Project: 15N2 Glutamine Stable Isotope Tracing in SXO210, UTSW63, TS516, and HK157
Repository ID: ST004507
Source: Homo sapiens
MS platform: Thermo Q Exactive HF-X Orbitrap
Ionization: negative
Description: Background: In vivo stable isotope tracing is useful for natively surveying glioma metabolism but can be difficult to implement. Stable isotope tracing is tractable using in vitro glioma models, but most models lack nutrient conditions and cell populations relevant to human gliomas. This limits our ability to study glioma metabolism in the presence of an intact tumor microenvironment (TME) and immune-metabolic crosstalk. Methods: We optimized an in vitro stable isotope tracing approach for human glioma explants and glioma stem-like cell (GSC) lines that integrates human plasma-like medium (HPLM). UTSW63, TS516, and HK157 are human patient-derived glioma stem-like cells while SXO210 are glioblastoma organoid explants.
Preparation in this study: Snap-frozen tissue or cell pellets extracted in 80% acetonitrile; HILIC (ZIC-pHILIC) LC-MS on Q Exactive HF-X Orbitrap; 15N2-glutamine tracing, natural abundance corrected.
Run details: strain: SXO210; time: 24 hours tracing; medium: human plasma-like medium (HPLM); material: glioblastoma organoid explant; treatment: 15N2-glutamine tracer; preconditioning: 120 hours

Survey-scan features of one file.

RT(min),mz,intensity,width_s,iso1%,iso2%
2.20,211.097,1.4e5,8,-,-
2.20,237.044,1.4e5,8,-,-
2.22,203.129,3.4e5,10,-,-
2.22,530.302,3.1e5,15,-,-
2.22,278.153,3.0e5,7,-,-
2.22,129.019,1.9e5,24,-,-
2.24,110.025,3.8e5,9,-,-
2.24,215.165,1.9e5,16,-,-
2.24,179.989,1.6e5,76,-,-
2.26,157.087,9.9e5,16,-,-
2.26,335.223,5.5e5,16,-,-
2.26,225.149,3.2e5,10,-,-
2.26,475.161,3.0e5,12,-,-
2.26,594.378,1.9e5,15,-,-
2.26,215.129,1.8e5,20,-,-
2.26,476.278,1.5e5,7,-,-
2.26,213.149,1.4e5,17,-,-
2.26,621.304,1.4e5,9,-,-
2.26,172.142,1.2e5,11,-,-
2.28,436.283,8.2e5,11,19,-
2.28,149.060,7.0e5,10,-,-
2.28,171.066,6.9e5,10,-,-
2.28,255.114,3.6e5,16,-,-
2.28,497.167,3.2e5,15,-,-
2.28,164.980,2.9e5,35,-,-
2.28,450.299,2.9e5,15,-,-
2.28,227.092,2.1e5,22,-,-
2.28,772.550,2.0e5,22,-,-
2.28,283.191,1.6e5,23,-,-
2.28,871.570,1.5e5,7,-,-
2.28,296.036,1.5e5,7,-,-
2.28,131.035,1.5e5,33,-,-
2.28,127.040,1.2e5,8,-,-
2.28,179.035,1.2e5,14,-,-
2.30,452.278,9.3e5,10,34,-
2.30,556.326,7.9e5,16,30,-
2.30,466.330,5.7e5,7,30,-
2.30,462.257,5.5e5,7,66,-
2.30,860.543,3.6e5,28,-,-
2.30,619.288,3.3e5,11,-,-
2.30,768.555,2.6e5,10,-,-
2.30,884.538,2.5e5,20,-,-
2.30,133.087,2.5e5,6,-,-
2.30,644.503,1.8e5,25,-,-
2.30,202.108,1.8e5,7,-,-
2.30,92.839,1.6e5,26,-,-
2.30,98.396,1.6e5,20,-,-
2.30,192.082,1.5e5,9,-,-
2.30,870.622,1.4e5,23,-,-
2.30,234.064,1.0e5,7,-,-
2.32,181.062,4.7e5,6,-,-
2.32,95.025,4.1e5,6,-,-
2.32,791.556,2.7e5,16,-,-
2.32,181.992,2.5e5,15,-,-
2.32,796.548,1.9e5,28,70,-
2.32,113.061,1.9e5,18,-,-
2.32,92.951,1.7e5,24,-,-
2.32,87.619,1.1e5,8,-,-
2.34,143.035,4.2e5,96,-,-
2.34,784.513,1.8e5,20,-,-
2.35,752.557,3.6e5,11,-,-
2.35,820.549,2.3e5,15,59,-
2.37,808.513,2.8e5,22,41,-
2.37,858.524,2.8e5,22,-,-
2.37,158.127,2.0e5,17,-,-
2.37,856.511,1.7e5,31,-,-
2.37,90.061,1.6e5,24,-,-
2.37,87.729,1.6e5,27,-,-
2.37,93.175,1.5e5,25,-,-
2.37,826.560,1.3e5,9,-,-
2.37,428.293,1.3e5,11,-,-
2.39,452.338,1.6e5,18,-,-
2.39,794.533,1.4e5,10,-,-
2.39,773.533,1.2e5,8,-,-
2.39,726.544,1.1e5,33,-,-
2.39,255.239,9.8e4,16,-,-
2.41,139.007,6.4e5,126,-,-
2.41,96.985,4.1e5,78,-,-
2.41,454.317,3.6e5,17,-,-
2.41,450.359,2.8e5,15,40,-
2.41,79.957,2.0e5,7,-,-
2.41,824.581,1.9e5,27,-,-
2.41,568.268,1.4e5,35,-,-
2.41,793.579,1.4e5,14,-,-
2.41,163.065,1.1e5,7,-,-
2.43,321.220,3.0e5,35,-,-
2.43,135.948,2.0e5,8,-,-
2.43,818.534,1.5e5,15,-,-
2.43,90.396,1.5e5,25,-,-
2.43,787.597,1.3e5,25,-,-
2.45,849.606,1.4e5,36,-,-
2.45,89.044,1.2e5,30,-,-
2.45,111.009,1.1e5,7,-,-
2.45,697.481,9.7e4,9,-,-
2.47,77.970,3.9e5,69,-,-
2.47,774.528,2.3e5,16,-,-
2.47,137.910,1.2e5,43,-,-
2.47,343.995,1.1e5,11,-,-
2.47,728.524,1.0e5,7,-,-
2.49,400.262,1.7e5,36,-,-
2.49,269.103,1.1e5,11,-,-
2.49,890.591,1.1e5,14,-,-
2.49,112.051,1.1e5,15,-,-
2.49,84.009,1.1e5,26,-,-
2.49,341.196,9.0e4,8,-,-
2.51,224.165,1.9e5,114,-,-
2.51,867.595,1.6e5,23,-,-
2.51,154.087,1.5e5,11,-,-
2.51,121.054,9.7e4,15,-,-
2.53,422.327,4.2e5,26,-,-
2.53,351.184,1.1e5,9,-,-
2.53,769.558,9.4e4,7,-,-
2.54,133.992,2.1e5,22,-,-
2.56,164.981,1.9e5,27,-,-
2.56,98.949,1.7e5,10,-,-
2.56,155.108,1.2e5,7,-,-
2.58,424.307,2.6e5,34,-,-
2.58,197.082,9.7e4,6,-,-
2.58,277.144,9.7e4,30,-,-
2.60,752.559,3.1e5,23,-,-
2.60,229.071,1.2e5,16,-,-
2.60,749.513,1.1e5,7,-,-
2.60,141.055,9.6e4,9,-,-
2.60,792.556,9.3e4,25,-,-
2.60,120.045,8.6e4,14,-,-
2.60,773.533,6.6e4,13,-,-
2.62,94.998,7.8e5,7,-,-
2.62,94.982,4.1e5,18,-,-
2.62,125.035,2.5e5,26,-,-
2.62,889.576,1.3e5,15,-,-
2.62,254.220,1.0e5,23,-,-
2.62,378.140,8.6e4,7,-,-
2.64,426.286,6.2e5,31,25,-
2.64,105.920,1.8e5,13,-,-
2.64,100.004,1.3e5,17,-,-
2.64,75.962,1.1e5,8,-,-
2.64,226.108,9.4e4,9,-,-
2.64,213.077,8.3e4,7,-,-
2.66,301.032,6.2e5,49,-,-
2.66,156.001,5.2e5,102,-,-
2.66,164.035,4.6e5,32,-,-
2.66,144.975,1.6e5,53,-,-
2.66,474.257,1.1e5,22,-,-
2.66,134.865,9.9e4,15,-,-
2.68,94.964,8.2e5,18,-,-
2.68,257.006,1.8e5,38,-,-
2.68,127.040,1.1e5,13,-,-
2.68,121.033,9.8e4,20,-,-
2.70,136.991,3.5e5,57,-,-
2.70,142.020,1.2e5,17,-,-
2.70,255.309,6.8e4,16,-,-
2.72,105.000,3.1e5,83,-,-
2.72,183.066,1.3e5,52,-,-
2.72,93.018,7.4e4,6,-,-
2.73,83.025,3.9e5,13,-,-
2.73,135.916,3.0e5,28,-,-
2.73,79.957,1.8e5,25,-,-
2.73,170.082,1.2e5,30,-,-
2.73,71.014,1.2e5,35,-,-
2.73,123.056,1.2e5,8,-,-
2.73,196.025,1.1e5,8,-,-
2.73,177.092,1.0e5,15,-,-
2.73,200.912,7.5e4,7,-,-
2.75,136.942,1.8e5,58,-,-
2.75,138.937,1.0e5,23,-,-
2.75,700.501,9.9e4,11,-,-
2.75,121.054,7.2e4,9,-,-
2.75,820.596,6.4e4,15,-,-
2.77,228.160,6.4e5,30,21,-
2.77,118.992,1.8e5,17,-,-
2.77,80.012,1.8e5,38,-,-
2.77,111.009,1.4e5,139,-,-
2.77,300.026,1.3e5,44,-,-
2.77,117.034,1.0e5,10,-,-
2.77,299.201,8.7e4,18,-,-
2.79,213.964,7.0e5,11,-,-
2.79,765.527,1.2e5,10,-,-
2.79,165.078,1.1e5,19,-,-
2.79,374.044,9.9e4,39,-,-
2.79,671.466,8.1e4,8,-,-
2.79,192.053,7.9e4,7,-,-
2.81,187.061,4.3e5,48,-,-
2.81,170.997,3.9e5,133,-,-
2.81,168.989,1.5e5,49,-,-
2.81,132.954,1.1e5,30,-,-
2.81,182.988,8.9e4,7,-,-
2.81,355.073,8.5e4,8,-,-
2.81,241.108,6.4e4,14,-,-
2.83,87.020,2.2e5,18,-,-
2.83,84.991,1.9e5,10,-,-
2.83,290.105,1.8e5,18,-,-
2.83,246.039,1.7e5,8,-,-
2.83,701.513,1.1e5,9,-,-
2.83,333.207,9.9e4,25,-,-
2.83,121.005,6.5e4,10,-,-
2.85,76.982,1.4e5,75,-,-
2.85,291.160,1.2e5,63,-,-
2.85,447.064,1.2e5,40,-,-
2.85,127.001,1.0e5,17,-,-
2.85,351.221,9.8e4,9,-,-
